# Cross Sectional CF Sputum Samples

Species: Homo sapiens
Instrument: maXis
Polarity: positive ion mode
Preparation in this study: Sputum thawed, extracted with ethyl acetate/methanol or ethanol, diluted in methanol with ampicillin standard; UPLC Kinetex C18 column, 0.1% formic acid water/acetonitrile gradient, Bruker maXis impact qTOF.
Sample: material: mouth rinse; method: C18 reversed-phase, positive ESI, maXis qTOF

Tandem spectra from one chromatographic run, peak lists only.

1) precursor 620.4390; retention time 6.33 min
139.0806,6 150.1031,6 270.2967,7 304.2254,6 335.2137,6 343.2360,7 346.4219,6 395.2247,6 415.9499,7 450.7845,6 465.7469,6 475.2549,7 559.3097,6 620.4391,100

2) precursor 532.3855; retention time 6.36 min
133.0628,4 135.0881,4 198.9766,4 287.1378,4 299.0496,5 344.9581,4 351.1779,6 358.7475,5 399.9457,4 447.3006,4 521.3859,5 529.3187,4 529.5611,4 532.3870,100

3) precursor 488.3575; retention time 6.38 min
99.0362,2 124.1560,3 239.1385,3 266.0855,3 305.1492,9 344.0758,2 378.2308,2 403.7191,2 422.0941,2 449.2741,2 457.1331,3 460.5482,2 481.4388,2 488.3573,100

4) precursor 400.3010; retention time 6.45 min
118.0555,31 159.0558,39 175.0904,36 184.1786,32 192.1535,26 238.1157,33 254.1963,38 280.0965,36 302.2792,31 311.2762,57 312.2911,32 340.3355,30 394.0077,37 400.3011,100

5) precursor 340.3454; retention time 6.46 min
80.9122,9 88.0368,15 109.9568,10 136.0881,11 153.0822,9 214.0799,13 226.1967,9 253.1008,9 281.1256,8 296.1307,9 309.1408,10 320.1570,7 338.3251,9 340.3455,100

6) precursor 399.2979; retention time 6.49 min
120.0516,8 174.9694,9 175.0141,8 184.0510,7 184.8707,7 186.9799,8 193.2437,10 212.0080,9 245.1432,9 252.0676,7 252.7814,8 268.2725,10 340.3466,9 399.2986,100

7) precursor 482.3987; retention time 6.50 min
89.0282,15 97.0299,15 107.0404,15 174.1252,19 181.0626,13 195.0971,11 206.0208,12 225.0315,15 249.1720,11 254.2819,14 256.2494,26 256.2786,19 480.5179,86 480.5417,100

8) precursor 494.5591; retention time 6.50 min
85.0626,6 175.0931,5 184.8680,6 214.0741,5 223.0768,5 267.0626,7 270.2990,7 291.8459,6 336.3461,6 337.1524,5 353.1772,6 373.8821,7 492.5446,8 494.5578,100

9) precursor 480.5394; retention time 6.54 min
106.0306,8 114.0605,8 119.0537,10 174.1230,7 220.1059,7 228.1865,8 236.1351,13 242.2644,7 256.2641,8 256.2927,8 270.2965,10 279.1458,8 282.3103,7 480.5412,100

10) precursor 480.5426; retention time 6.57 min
88.0395,9 116.0741,12 140.0412,9 171.1326,9 174.1274,15 228.2224,9 256.2483,15 258.2699,10 284.2846,9 337.0927,9 451.8273,9 462.5173,11 465.9010,9 480.5392,100

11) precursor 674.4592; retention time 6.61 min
133.0548,14 177.0879,34 267.1075,75 323.1725,100 379.2393,17 415.1694,32 433.1819,46 434.1882,15 471.2324,24 473.2467,16 489.2373,38 527.2916,29 528.2988,25 545.3032,16

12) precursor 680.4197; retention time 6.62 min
148.0596,7 263.1104,4 283.1059,3 329.2813,3 353.1101,4 353.2556,100 353.3085,4 354.2581,13 495.2612,4 496.2768,3 551.3260,4 677.4800,4 678.4805,9 680.4208,23

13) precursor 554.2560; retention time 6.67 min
120.0539,15 120.0844,8 127.1226,9 181.0761,9 239.7632,9 272.3061,8 285.0998,9 419.1800,23 420.1825,14 488.6877,9 550.6204,14 551.6268,18 551.6884,9 554.2550,100

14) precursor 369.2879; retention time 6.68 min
71.9425,9 104.0902,10 110.0695,9 135.0903,8 144.0151,13 161.1037,9 173.0523,11 175.1195,10 229.1758,11 245.2057,10 283.1428,8 305.8672,10 324.3109,11 369.2874,100

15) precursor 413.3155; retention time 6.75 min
102.9997,17 107.0180,19 108.9542,18 109.0684,29 119.0536,22 121.9438,18 137.0885,18 148.9945,17 156.0787,21 164.0811,48 182.0918,17 200.1063,18 211.0946,33 413.3129,100

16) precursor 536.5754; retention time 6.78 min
119.0515,14 159.0510,8 213.0577,8 226.2329,8 250.0361,8 281.2805,9 282.2633,71 283.2743,14 284.2816,17 285.2790,12 299.2945,12 300.2995,13 333.4107,8 536.5757,100

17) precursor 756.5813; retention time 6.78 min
146.9506,6 184.0504,100 185.0531,7 283.2459,6 337.2636,8 339.2778,16 363.2769,12 365.2928,5 418.3056,8 613.5444,5 614.5610,5 615.5669,5 710.5087,7 754.5634,6

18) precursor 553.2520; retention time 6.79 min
107.0138,13 223.0435,34 224.0372,12 225.0231,41 283.0191,17 284.9932,38 299.0468,37 300.0530,27 355.0559,14 356.0654,15 419.1730,27 550.6258,47 551.6285,35 553.2508,100

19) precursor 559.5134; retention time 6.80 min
59.9902,15 131.0580,18 145.0382,14 159.0571,37 160.0556,14 174.9959,20 223.0474,14 255.2437,14 270.2693,14 286.2255,13 302.0653,15 331.2108,16 515.3345,15 559.5104,100

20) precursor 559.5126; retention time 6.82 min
135.0927,10 151.0743,11 159.0541,11 174.9969,12 184.8656,12 190.9953,10 197.1048,9 247.1617,12 298.1462,10 300.0338,11 357.9724,11 367.3346,10 373.0875,10 559.5154,100

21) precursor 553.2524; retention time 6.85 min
149.1051,12 165.0901,12 189.0027,14 219.1509,12 248.1569,12 284.2779,14 355.0569,29 372.2364,18 378.2193,13 389.2791,13 419.1807,15 550.6230,100 551.6252,29 553.2530,17

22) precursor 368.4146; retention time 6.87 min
167.0835,7 213.0919,10 214.0885,8 220.7488,6 232.2224,7 269.1262,7 284.2782,7 291.1534,9 319.2717,7 324.3238,10 348.3257,8 350.3321,7 366.2677,7 368.4153,100

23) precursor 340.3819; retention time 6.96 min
103.0540,6 104.9971,7 153.1143,6 181.0788,7 190.0702,6 201.0657,10 213.1647,9 214.0772,9 296.1400,27 298.1425,6 307.1100,7 324.3112,7 338.3327,9 340.3802,100

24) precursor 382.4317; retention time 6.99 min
109.0704,6 146.0193,6 177.0800,6 186.1926,6 186.2197,7 214.2332,11 225.0324,7 271.0185,6 324.3055,6 324.3365,7 341.3455,7 357.1904,9 380.3207,8 382.4296,100

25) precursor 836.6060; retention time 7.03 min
134.0595,19 146.9525,24 184.0513,100 185.0632,22 653.5438,38 653.5904,24 709.5120,25 710.5138,28 768.5834,48 769.5975,17 775.5576,16 777.5424,16 778.5449,37 834.5176,19

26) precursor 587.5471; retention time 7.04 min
84.9894,12 109.0726,14 125.0530,13 129.0649,12 158.0548,14 164.0600,12 185.8646,11 195.1087,13 231.2365,13 232.0504,14 238.0826,11 270.2502,11 286.1318,12 587.5435,100

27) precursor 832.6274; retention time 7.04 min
166.0749,14 167.0840,14 173.0579,21 177.0865,21 184.0513,100 185.0544,18 233.2027,14 296.1417,16 361.2658,22 446.3388,15 650.6105,22 651.5813,18 709.5219,31 768.5894,14

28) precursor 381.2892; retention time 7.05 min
79.0165,34 109.0688,100 109.0912,24 130.1310,31 131.0786,21 151.0719,24 169.0247,22 203.0272,26 204.1534,24 207.1299,22 211.1090,29 296.3229,25 326.2944,30 370.9594,21

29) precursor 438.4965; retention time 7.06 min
90.0249,6 103.9727,6 111.0083,7 151.1794,8 170.1303,6 209.0975,6 273.1074,7 284.2850,6 294.1026,6 368.7840,8 382.2903,6 404.1433,9 421.2988,6 438.4958,100

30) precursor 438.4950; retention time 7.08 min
85.0645,2 121.0691,3 182.0808,3 186.2006,3 212.0371,2 213.0516,2 214.2334,4 215.2365,3 226.2308,3 240.2190,3 242.2698,4 307.1449,3 368.9592,3 438.4962,100

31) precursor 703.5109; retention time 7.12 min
97.0319,11 100.0760,11 184.0486,26 234.1688,10 339.2751,30 340.2799,14 355.0647,10 364.2545,15 469.2885,11 522.6116,10 591.3823,16 638.4011,15 686.4230,14 703.5104,100

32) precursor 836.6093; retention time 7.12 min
146.9526,48 184.0509,100 201.1164,26 207.9770,28 653.5449,39 709.5067,31 768.5820,67 769.5854,26 774.5668,26 833.6025,31 833.6430,27 834.6164,32 834.6566,28 836.6044,36

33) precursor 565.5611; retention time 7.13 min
282.2628,100 299.2911,71 303.2169,14 309.3114,22 310.2973,90 311.3037,22 321.1148,16 327.3260,20 370.2454,25 392.2349,16 484.3860,14 528.4955,15 546.5480,14 548.5732,15

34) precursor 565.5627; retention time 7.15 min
102.0572,13 109.9152,13 135.0950,12 177.0852,14 195.1251,12 281.2796,30 282.2650,100 299.2933,21 310.2959,78 311.3038,17 327.3260,22 328.3376,13 562.5817,13 563.4016,13

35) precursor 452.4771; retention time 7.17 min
88.0377,9 102.0601,9 125.0439,8 137.0456,11 169.1384,9 173.1099,9 183.0561,9 200.1801,27 228.2108,12 269.2930,8 284.2787,9 360.9914,9 372.3849,8 452.4757,100

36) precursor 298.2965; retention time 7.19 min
88.0416,7 96.0452,8 102.0579,21 116.0756,14 122.0514,7 123.0838,9 133.0689,7 175.0670,8 190.0813,7 197.1131,7 227.1009,7 256.1148,7 296.2782,7 298.2962,100

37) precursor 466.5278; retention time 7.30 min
88.0396,4 94.0368,4 133.0575,4 181.0256,4 190.2296,4 240.1794,3 242.2722,5 243.2735,11 333.1642,4 339.1858,4 376.0542,4 464.5038,4 464.5188,4 466.5290,100

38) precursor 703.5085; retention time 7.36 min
133.0367,12 177.0683,36 178.0683,11 184.0522,9 230.1190,26 231.0960,8 253.0519,16 254.0547,10 339.2745,12 340.2762,11 591.3754,16 686.4256,9 701.4016,10 703.5080,100

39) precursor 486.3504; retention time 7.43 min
149.0649,7 167.0435,8 178.0843,8 262.0893,17 262.1203,8 305.1216,21 321.1082,8 361.1836,12 371.8867,8 374.2207,48 375.2271,21 399.1870,8 417.2538,9 486.3501,100

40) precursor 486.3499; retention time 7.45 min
111.0124,9 207.1011,9 262.0836,14 265.0474,15 305.1166,19 321.1103,18 361.1821,15 374.2208,47 375.2253,20 377.1855,10 417.2472,13 441.2540,10 483.5267,16 486.3511,100

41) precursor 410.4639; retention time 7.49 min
109.0659,8 121.0691,8 135.0164,6 135.9769,7 137.0363,6 186.2095,7 189.1094,6 214.2311,9 241.0792,5 271.0706,5 283.2699,8 323.1237,6 363.1815,5 410.4645,100

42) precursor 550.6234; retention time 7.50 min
107.0143,8 111.0836,10 124.0519,9 140.0365,9 190.0785,9 225.1338,10 310.2956,8 362.8520,9 391.1917,8 417.1587,8 489.5230,11 506.5609,12 509.5427,9 550.6230,100

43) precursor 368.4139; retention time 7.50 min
80.9982,12 82.0252,12 107.0549,14 113.0603,12 129.0398,10 183.1609,11 228.1026,10 230.9731,8 273.1104,9 324.3175,9 326.2977,10 329.1913,10 353.3611,10 368.4145,100

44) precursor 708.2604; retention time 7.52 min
184.0507,14 551.3965,8 663.4445,12 664.4577,9 665.4513,9 667.2328,100 668.2411,43 669.2360,67 670.2433,9 685.2432,11 704.5153,13 705.4564,12 705.5153,9 708.2618,29

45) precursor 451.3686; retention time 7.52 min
88.0376,51 196.1539,42 198.2031,34 258.2666,32 267.1081,32 278.1138,40 280.0700,31 315.1576,37 336.1421,34 340.3504,32 349.2430,33 392.1712,31 449.3838,34 451.3713,100

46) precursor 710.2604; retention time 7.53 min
184.0489,11 333.0511,11 607.3806,17 608.3905,13 651.2105,11 653.1979,11 667.2372,100 667.3442,11 668.2335,51 669.2308,99 670.2334,14 672.2153,20 686.2507,12 687.2416,12

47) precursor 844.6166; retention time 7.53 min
178.0972,14 183.0640,16 184.0504,100 202.0055,11 641.5709,14 650.7153,11 663.5487,15 775.5475,12 785.5414,38 786.5479,21 787.5590,27 788.5631,12 788.6091,13 844.6177,32

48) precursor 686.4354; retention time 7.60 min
107.0528,30 213.1211,22 226.0353,20 228.1115,25 284.2745,28 309.2597,32 319.1974,24 357.0623,22 412.8495,31 481.3455,22 536.5780,21 574.7549,21 618.5073,22 686.4352,100

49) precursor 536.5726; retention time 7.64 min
101.0410,4 116.0783,4 254.2313,4 280.2830,4 282.2640,12 283.2675,8 284.2848,8 284.3415,4 285.2785,6 299.2963,4 340.2807,3 417.0232,4 450.0498,4 536.5714,100

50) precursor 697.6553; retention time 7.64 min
119.0558,4 177.0930,4 181.0264,11 226.9315,5 235.0407,6 253.0543,21 254.0559,8 309.1183,7 311.2778,8 327.1815,5 360.1341,6 360.3131,100 361.3119,30 695.5582,6

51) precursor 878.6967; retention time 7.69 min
184.0505,100 185.0530,25 537.5687,6 603.5261,11 684.5203,7 709.5276,6 743.5666,6 810.6065,8 811.5944,10 817.6289,7 821.6132,8 875.6740,16 876.6760,6 878.6837,8

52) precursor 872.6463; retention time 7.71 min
95.0558,17 140.0460,11 184.0501,100 185.0611,12 311.2805,10 401.0158,10 441.1497,11 494.3822,11 668.5901,11 772.6135,11 811.5706,13 813.5805,20 814.5883,11 872.6519,23

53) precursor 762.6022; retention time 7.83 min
124.9704,6 134.9770,6 146.9492,6 184.0504,100 185.0559,7 221.2071,5 313.2568,6 448.2207,5 534.6138,5 577.5126,17 634.7744,6 648.9719,5 758.5953,6 760.6215,14

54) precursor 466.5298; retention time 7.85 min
98.9492,13 170.0133,15 184.0795,15 188.8960,13 192.8652,14 243.0155,11 257.9312,14 287.6902,13 290.9194,13 300.0505,14 310.8559,14 357.2274,12 456.2238,11 466.5255,100

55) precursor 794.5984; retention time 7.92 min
121.0712,16 184.0488,100 185.0529,14 196.0925,14 241.0731,14 267.2477,24 268.2692,15 282.1665,17 419.8994,16 605.5447,31 606.5421,30 611.5287,15 733.0337,14 794.5980,31

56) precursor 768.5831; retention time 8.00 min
134.9794,10 184.0510,100 250.9610,10 297.1443,13 339.2767,15 468.2897,11 470.8874,10 483.3145,10 537.8502,11 575.7324,10 593.4001,10 616.8029,11 636.6793,10 709.5015,15
